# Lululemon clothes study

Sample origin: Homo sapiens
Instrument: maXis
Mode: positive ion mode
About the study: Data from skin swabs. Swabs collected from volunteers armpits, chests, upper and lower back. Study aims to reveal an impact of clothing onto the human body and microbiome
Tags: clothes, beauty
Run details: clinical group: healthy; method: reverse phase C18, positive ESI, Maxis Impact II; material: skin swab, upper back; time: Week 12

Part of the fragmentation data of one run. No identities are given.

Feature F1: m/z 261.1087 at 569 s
#|m/z (Th)|Abund %
1|135.000|12
2|159.111|11
3|169.116|7
4|184.889|8
5|199.129|12
6|225.108|18
7|225.161|9
8|227.165|12
9|244.892|10
10|257.149|7
11|258.124|4
12|261.108|100

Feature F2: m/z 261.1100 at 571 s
#|m/z (Th)|Abund %
1|107.085|19
2|150.074|31
3|227.211|17
4|243.126|19
5|261.111|100

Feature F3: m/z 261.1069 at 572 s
#|m/z (Th)|Abund %
1|134.908|10
2|208.129|31
3|209.121|46
4|227.163|39
5|261.110|100

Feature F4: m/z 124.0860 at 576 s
#|m/z (Th)|Abund %
1|123.082|11
2|123.965|9
3|124.034|7
4|124.086|100
5|124.134|10

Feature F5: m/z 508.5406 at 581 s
#|m/z (Th)|Abund %
1|142.939|29
2|203.064|13
3|208.106|12
4|254.284|9
5|256.260|12
6|267.174|10
7|282.282|15
8|291.153|12
9|298.305|11
10|317.164|10
11|328.294|10
12|344.133|11
13|408.795|10
14|443.691|9
15|468.173|11
16|506.345|9
17|506.502|11
18|508.548|100

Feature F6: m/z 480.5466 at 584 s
#|m/z (Th)|Abund %
1|101.062|14
2|115.113|15
3|131.870|3
4|167.079|11
5|170.096|11
6|284.282|10
7|337.113|8
8|341.199|8
9|478.341|9
10|480.550|100

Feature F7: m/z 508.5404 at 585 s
#|m/z (Th)|Abund %
1|117.087|8
2|142.936|10
3|160.948|9
4|160.971|12
5|187.008|9
6|215.163|8
7|254.277|8
8|256.267|12
9|258.271|11
10|268.272|9
11|284.269|11
12|284.319|8
13|288.945|8
14|305.227|9
15|306.816|8
16|417.844|10
17|506.470|12
18|508.542|100

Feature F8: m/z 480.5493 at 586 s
#|m/z (Th)|Abund %
1|158.971|10
2|223.081|11
3|258.278|14
4|265.247|13
5|281.054|13
6|291.214|13
7|449.921|12
8|473.978|7
9|475.701|7
10|480.552|100

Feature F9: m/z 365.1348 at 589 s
#|m/z (Th)|Abund %
1|233.172|5
2|264.084|7
3|319.050|6
4|323.183|6
5|349.191|10
6|363.149|6
7|363.195|5
8|365.137|100

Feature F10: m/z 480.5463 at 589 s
#|m/z (Th)|Abund %
1|165.074|13
2|183.234|8
3|214.215|12
4|215.169|12
5|256.256|16
6|293.222|15
7|338.108|8
8|361.254|24
9|365.106|18
10|365.132|12
11|458.349|4
12|474.768|15
13|478.311|15
14|478.536|11
15|480.551|100

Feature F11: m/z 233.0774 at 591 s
#|m/z (Th)|Abund %
1|169.124|18
2|185.975|14
3|188.124|27
4|190.981|26
5|192.116|25
6|197.109|14
7|215.070|27
8|229.833|21
9|233.079|100

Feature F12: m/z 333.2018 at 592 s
#|m/z (Th)|Abund %
1|105.039|15
2|149.061|100
3|151.054|16
4|266.147|19
5|269.183|18
6|331.209|43
7|331.259|17
8|333.203|87
